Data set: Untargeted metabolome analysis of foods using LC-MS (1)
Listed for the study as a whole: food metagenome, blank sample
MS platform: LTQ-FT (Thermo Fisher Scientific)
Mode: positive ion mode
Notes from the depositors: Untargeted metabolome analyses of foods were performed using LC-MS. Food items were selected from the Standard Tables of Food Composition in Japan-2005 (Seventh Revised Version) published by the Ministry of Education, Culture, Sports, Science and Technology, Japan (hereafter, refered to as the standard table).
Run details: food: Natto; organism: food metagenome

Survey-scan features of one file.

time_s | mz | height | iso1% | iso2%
2786 | 1253.623 | 1.7e6 | 68 | 32
2789 | 457.339 | 8.7e6 | 27 | 4
2789 | 913.672 | 1.4e6 | 51 | -
2797 | 606.018 | 1.8e6 | 92 | -
2801 | 627.408 | 5.8e6 | 33 | 8
2806 | 1204.614 | 3.0e6 | 64 | 23
2806 | 477.307 | 1.8e6 | 27 | -
2810 | 521.299 | 3.3e6 | 30 | -
2810 | 488.230 | 2.3e6 | 27 | 5
2810 | 734.888 | 1.5e6 | 77 | -
2814 | 575.262 | 3.0e6 | 34 | 7
2818 | 622.345 | 3.7e6 | 36 | 8
2818 | 1311.627 | 1.9e6 | 70 | 31
2818 | 417.250 | 1.4e6 | 23 | -
2825 | 655.256 | 1.6e6 | 36 | -
2829 | 528.376 | 3.0e6 | 30 | 5
2829 | 642.407 | 1.4e6 | 32 | -
2833 | 540.282 | 4.1e6 | 25 | -
2833 | 954.569 | 1.9e6 | 50 | -
2837 | 392.254 | 3.2e6 | 24 | 3
2837 | 349.212 | 1.7e6 | 19 | -
2837 | 457.339 | 1.4e6 | 23 | -
2840 | 723.372 | 2.4e6 | 47 | 10
2840 | 762.405 | 1.3e6 | 45 | -
2844 | 459.129 | 1.8e6 | 25 | -
2848 | 518.298 | 4.7e6 | 30 | -
2856 | 685.451 | 2.3e6 | 36 | -
2860 | 448.281 | 1.6e6 | 28 | -
2863 | 675.372 | 2.2e6 | 37 | 9
2863 | 1053.639 | 1.6e6 | 59 | 21
2866 | 1107.562 | 7.5e6 | 57 | 21
2871 | 561.282 | 2.1e6 | 35 | -
2875 | 618.305 | 5.3e6 | 37 | 8
2879 | 1137.574 | 1.6e6 | 62 | -
2883 | 646.341 | 3.6e6 | 74 | -
2883 | 738.477 | 2.3e6 | 43 | -
2883 | 1291.678 | 1.9e6 | 81 | 35
2887 | 1027.561 | 1.6e6 | 62 | 22
2891 | 774.440 | 2.4e7 | 45 | 12
2895 | 541.266 | 4.4e6 | 29 | 7
2895 | 1311.626 | 2.6e6 | 77 | 31
2898 | 542.392 | 1.3e6 | 30 | -
2900 | 808.424 | 1.6e6 | 96 | -
2913 | 440.249 | 3.1e6 | 22 | -
2913 | 862.466 | 2.6e6 | 44 | -
2913 | 349.212 | 2.0e6 | 24 | -
2916 | 853.482 | 1.6e6 | 42 | -
2919 | 459.129 | 6.9e6 | 26 | 5
2919 | 917.252 | 1.8e6 | 45 | -
2922 | 491.324 | 2.4e6 | 26 | 5
2932 | 840.474 | 2.3e6 | - | -
2935 | 768.488 | 1.4e6 | 44 | -
2938 | 1311.625 | 6.1e6 | 73 | 28
2938 | 975.518 | 2.8e6 | - | -
2940 | 522.218 | 2.4e6 | 35 | 7
2954 | 1107.562 | 3.1e6 | 60 | 22
2966 | 519.114 | 1.3e6 | 26 | -
2975 | 431.266 | 4.4e6 | 27 | -
2983 | 749.344 | 2.9e7 | 44 | 14
2983 | 692.324 | 3.5e6 | 39 | 13
2995 | 840.966 | 2.5e6 | 89 | -
2998 | 1353.639 | 2.8e6 | 71 | 30
3008 | 994.432 | 2.7e6 | 61 | 19
3008 | 897.015 | 1.6e6 | - | -
3021 | 912.408 | 3.9e6 | 52 | 17
3025 | 533.129 | 2.1e7 | 28 | 6
3025 | 1065.256 | 1.5e6 | 54 | 20
3037 | 1251.641 | 3.2e6 | 65 | 27
3064 | 1353.638 | 1.8e6 | 77 | 30
3064 | 813.465 | 1.5e6 | 47 | 15
3068 | 1149.572 | 5.6e6 | 63 | 23
3071 | 570.423 | 5.1e6 | 33 | 7
3071 | 1107.561 | 1.3e6 | 61 | 26
3075 | 897.508 | 1.6e6 | 92 | -
3079 | 557.276 | 1.0e7 | 37 | 7
3083 | 562.303 | 2.0e6 | 36 | -
3088 | 1033.519 | 2.2e6 | 108 | -
3093 | 641.461 | 1.4e6 | 38 | -
3098 | 945.507 | 2.6e6 | 56 | 17
3098 | 809.365 | 1.9e6 | 51 | 13
3098 | 752.418 | 1.7e6 | 93 | -
3106 | 1121.575 | 1.4e6 | 53 | 22
3108 | 630.218 | 7.4e6 | 35 | 9
3125 | 677.320 | 1.9e6 | 74 | -
3128 | 1353.635 | 9.6e6 | 84 | 31
3128 | 975.517 | 5.1e6 | 52 | 17
3128 | 1354.136 | 4.3e6 | 191 | -
3137 | 604.407 | 1.8e6 | 35 | 7
3150 | 722.330 | 1.2e7 | 45 | 11
3153 | 475.124 | 2.5e6 | 25 | 6
3153 | 1191.583 | 2.3e6 | 63 | 25
3168 | 975.517 | 2.0e6 | 55 | 20
3168 | 1395.646 | 1.5e6 | 81 | 33
3171 | 959.522 | 2.1e6 | 52 | 19
3171 | 1337.641 | 1.7e6 | 87 | 30
3187 | 706.324 | 1.3e6 | 77 | -
3199 | 733.486 | 2.2e7 | 45 | 12
3203 | 1395.649 | 2.7e6 | 82 | 34
3207 | 635.298 | 2.9e6 | 42 | 9
3210 | 475.124 | 1.4e7 | 26 | 5
3215 | 1091.565 | 3.7e6 | 60 | 23
3218 | 734.318 | 3.0e6 | 40 | 13
3218 | 1191.582 | 1.6e6 | 70 | 25
3257 | 959.522 | 4.1e6 | 55 | 18
3273 | 813.464 | 3.4e6 | 48 | 14
3279 | 1191.582 | 7.9e6 | 71 | 25
3279 | 1192.082 | 2.7e6 | 207 | -
3283 | 1075.570 | 2.5e6 | 60 | 21
3304 | 959.521 | 1.8e7 | 54 | 18
3304 | 670.360 | 4.2e6 | 42 | 11
3318 | 1395.646 | 3.0e6 | 84 | 32
3318 | 975.516 | 2.5e6 | 51 | 17
3318 | 1107.560 | 2.0e6 | 58 | 22
3341 | 646.213 | 1.0e7 | 35 | 9
3341 | 1233.594 | 1.3e6 | 72 | -
3356 | 704.345 | 1.5e7 | 47 | 12
3356 | 727.328 | 1.6e6 | 80 | -
3364 | 255.065 | 2.9e6 | 17 | 1
3377 | 929.511 | 1.6e6 | 53 | 17
3381 | 1395.645 | 3.2e6 | 89 | 35
3381 | 1396.147 | 1.6e6 | 182 | -
3381 | 1233.593 | 1.4e6 | 67 | 25
3385 | 975.516 | 4.5e6 | 55 | 19
3385 | 1107.517 | 3.4e6 | 65 | 23
3385 | 698.324 | 1.3e6 | 67 | -
3424 | 813.464 | 3.2e6 | 48 | 14
3427 | 959.521 | 2.0e6 | 52 | 18
3436 | 1437.658 | 1.8e6 | 84 | 37
3447 | 1105.501 | 1.9e6 | 63 | 22
3461 | 974.537 | 1.8e6 | - | -
3469 | 957.506 | 2.1e7 | 53 | 19
3487 | 1233.592 | 2.4e6 | 66 | 26
3507 | 803.529 | 1.5e6 | 49 | 13
3550 | 1233.591 | 3.9e6 | 74 | 25
3550 | 813.464 | 3.2e6 | 46 | 13
3550 | 1234.092 | 1.5e6 | 190 | -
3559 | 927.497 | 4.2e6 | 51 | 19
3590 | 1438.153 | 8.1e6 | 128 | -
3596 | 1437.649 | 1.0e7 | 103 | 34
3596 | 975.514 | 5.3e6 | 54 | 19
3609 | 811.448 | 1.9e6 | 48 | -
3622 | 813.463 | 1.7e6 | 45 | 13
3644 | 959.520 | 2.8e6 | 52 | 18
3644 | 1421.665 | 2.4e6 | 98 | 39
3644 | 1422.167 | 1.6e6 | 143 | -
3666 | 1275.603 | 1.5e6 | 75 | 29
3747 | 1029.529 | 1.3e6 | 56 | 21
3754 | 973.500 | 2.8e6 | 53 | 20
3773 | 271.060 | 4.2e6 | 16 | 2
3773 | 774.385 | 1.4e6 | 51 | 14
3789 | 1275.601 | 7.1e6 | 81 | 26
3789 | 1276.105 | 4.3e6 | 133 | -
3789 | 813.463 | 3.9e6 | 46 | 14
3789 | 955.489 | 2.3e6 | 53 | -
3824 | 957.507 | 4.3e6 | 54 | -
3830 | 941.511 | 2.7e6 | 52 | -
3837 | 1043.546 | 2.1e6 | 59 | 21
3851 | 959.521 | 6.6e7 | 49 | 17
3909 | 430.291 | 2.4e6 | 23 | 4
3914 | 402.285 | 2.2e6 | 23 | 4
3917 | 929.513 | 4.5e6 | 52 | 18
3917 | 635.416 | 1.6e6 | 41 | 10
3941 | 943.525 | 1.4e8 | 50 | 16
3943 | 797.475 | 4.8e6 | 47 | 13
3962 | 929.515 | 1.9e6 | 52 | 17
4013 | 1134.197 | 6.9e6 | 183 | -
4041 | 1001.533 | 1.4e6 | 55 | 20
4059 | 767.460 | 6.2e6 | 45 | 12
4059 | 635.416 | 3.1e6 | 41 | 10
4062 | 913.515 | 3.8e7 | 51 | 17
4062 | 617.406 | 2.2e6 | 41 | 10
4062 | 781.475 | 1.7e6 | 46 | 14
4062 | 599.395 | 1.5e6 | 41 | 9
4106 | 941.513 | 7.0e6 | 53 | 24
4119 | 797.466 | 6.0e7 | 45 | 13
4130 | 416.302 | 2.0e6 | 23 | 4
4156 | 444.307 | 2.4e6 | 25 | 4
4171 | 985.538 | 1.4e6 | 54 | 20
4206 | 1069.562 | 3.9e6 | 59 | 22
4216 | 767.457 | 3.3e7 | 44 | 13
4225 | 985.539 | 4.1e6 | 54 | 19
4246 | 911.501 | 1.4e6 | 52 | 23
4388 | 253.085 | 1.0e7 | 18 | 2
4388 | 505.163 | 2.2e6 | 36 | 7
4482 | 971.521 | 2.9e6 | 54 | 18
4534 | 476.277 | 3.3e6 | 27 | 5
4588 | 635.415 | 2.8e6 | 40 | 10
4615 | 985.536 | 1.9e6 | 55 | 19
4729 | 518.324 | 1.8e6 | 30 | 5
4755 | 478.293 | 3.8e6 | 26 | 5
4825 | 518.324 | 9.0e6 | 30 | 6
4825 | 1035.641 | 1.8e6 | 60 | 19
4835 | 995.611 | 1.5e6 | 56 | 18
4842 | 478.293 | 1.9e7 | 26 | 4
4842 | 955.578 | 7.4e6 | 52 | 16
5137 | 454.292 | 7.0e6 | 24 | 4
5137 | 907.578 | 1.7e6 | 45 | 13
5167 | 520.339 | 7.3e6 | 30 | 6
5167 | 1039.673 | 1.7e6 | 59 | 20
5294 | 480.309 | 1.9e6 | 26 | 5
